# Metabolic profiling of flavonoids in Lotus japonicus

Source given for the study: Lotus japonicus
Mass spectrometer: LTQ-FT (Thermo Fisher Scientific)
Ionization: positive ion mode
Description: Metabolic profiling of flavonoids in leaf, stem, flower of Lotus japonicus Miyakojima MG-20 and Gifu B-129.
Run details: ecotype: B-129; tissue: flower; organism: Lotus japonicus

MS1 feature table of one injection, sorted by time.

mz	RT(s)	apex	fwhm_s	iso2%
484.0761	1954	2.3e4	15	-
303.0497	1954	2.0e4	7	-
995.1069	1954	1.9e4	12	-
492.0628	1954	1.7e4	9	-
716.1238	1955	8.9e4	11	-
378.0350	1955	6.3e4	5	-
475.5908	1955	3.5e4	8	-
967.1559	1955	2.9e4	11	-
817.9883	1955	2.1e4	17	-
1042.9661	1956	1.8e4	7	-
1180.7211	1956	3.2e4	9	-
946.2247	1957	6.9e4	12	-
260.1126	1958	1.8e4	4	-
277.1391	1959	5.0e4	3	-
271.1878	1959	2.8e4	4	-
378.0350	1962	6.2e4	29	-
867.2127	1963	3.9e4	13	-
857.2708	1963	2.0e4	10	-
260.1126	1963	1.8e4	4	-
773.2128	1963	1.8e4	9	-
305.1397	1963	1.7e4	4	-
969.1015	1965	1.9e4	5	-
937.1640	1965	7.2e4	9	11
249.2059	1965	4.1e4	9	-
380.0321	1965	2.5e4	27	-
611.2853	1966	2.3e4	5	-
657.1655	1967	2.7e4	10	-
225.5435	1968	4.3e4	10	-
266.2323	1968	3.2e4	8	-
1059.3604	1968	2.1e4	11	-
260.1126	1968	2.1e4	6	-
923.1482	1969	7.6e4	8	13
473.0689	1969	3.7e4	10	-
914.2556	1969	1.8e4	9	-
628.1588	1970	3.4e4	11	-
271.1878	1970	2.9e4	6	-
901.1667	1970	1.7e4	6	-
376.0380	1971	6.5e4	24	-
1101.6549	1971	1.9e4	8	-
649.1371	1973	2.1e4	8	-
271.1877	1974	3.2e4	5	-
1053.2111	1975	2.2e4	5	-
1067.2267	1976	2.2e4	6	-
570.3230	1976	2.3e4	2	-
603.1319	1977	3.6e4	11	-
249.2058	1977	3.3e4	3	-
666.2328	1977	2.4e4	7	-
260.1126	1977	2.0e4	6	-
550.8485	1977	1.8e4	46	-
814.9668	1977	1.8e4	4	-
655.1867	1978	5.2e4	7	-
1161.2924	1978	3.9e4	9	-
266.2324	1978	3.1e4	3	-
1183.2744	1978	3.1e4	8	-
277.1400	1978	2.5e4	3	-
1197.2900	1979	1.1e5	13	22
290.5752	1979	7.6e4	7	-
298.0836	1979	4.2e4	7	-
290.5731	1979	3.6e4	6	-
897.2017	1980	2.0e4	7	-
1229.2270	1980	1.8e4	11	-
626.1210	1981	2.7e4	3	-
1175.3081	1981	7.8e4	11	-
727.2081	1981	3.3e4	9	-
904.2107	1981	3.1e4	12	-
271.1878	1981	3.0e4	11	-
1214.3128	1981	1.7e4	11	-
297.5808	1982	1.1e5	8	-
596.1573	1982	9.8e4	12	-
757.2182	1982	2.0e4	9	-
433.1136	1983	3.6e4	9	-
814.9872	1983	7.2e4	16	107
1176.3118	1983	6.4e4	10	-
1189.3236	1983	6.0e4	8	-
1206.3502	1983	4.6e4	10	-
249.2059	1983	4.4e4	10	-
818.9817	1983	4.3e4	16	32
1243.2436	1983	3.7e4	11	20
812.9903	1983	3.5e4	15	-
904.7122	1983	3.4e4	11	-
911.2195	1983	3.2e4	11	-
680.2483	1983	3.1e4	9	-
1203.4389	1983	2.9e4	9	-
266.2323	1983	2.8e4	4	-
1208.2964	1983	2.2e4	7	-
1228.2824	1983	1.8e4	7	-
897.7045	1983	1.7e4	9	-
379.0372	1984	4.1e4	3	-
605.6541	1984	2.5e4	11	-
607.1313	1984	2.1e4	10	-
621.1805	1985	2.1e4	9	-
614.1389	1985	2.6e4	12	-
1201.7907	1985	2.4e4	10	-
622.1259	1985	2.1e4	5	-
1207.3540	1985	2.0e4	10	-
618.1412	1986	4.9e4	3	-
1213.3114	1986	5.3e4	12	-
633.1214	1986	3.1e4	14	-
445.1340	1986	3.0e4	9	-
512.3428	1986	1.9e4	7	-
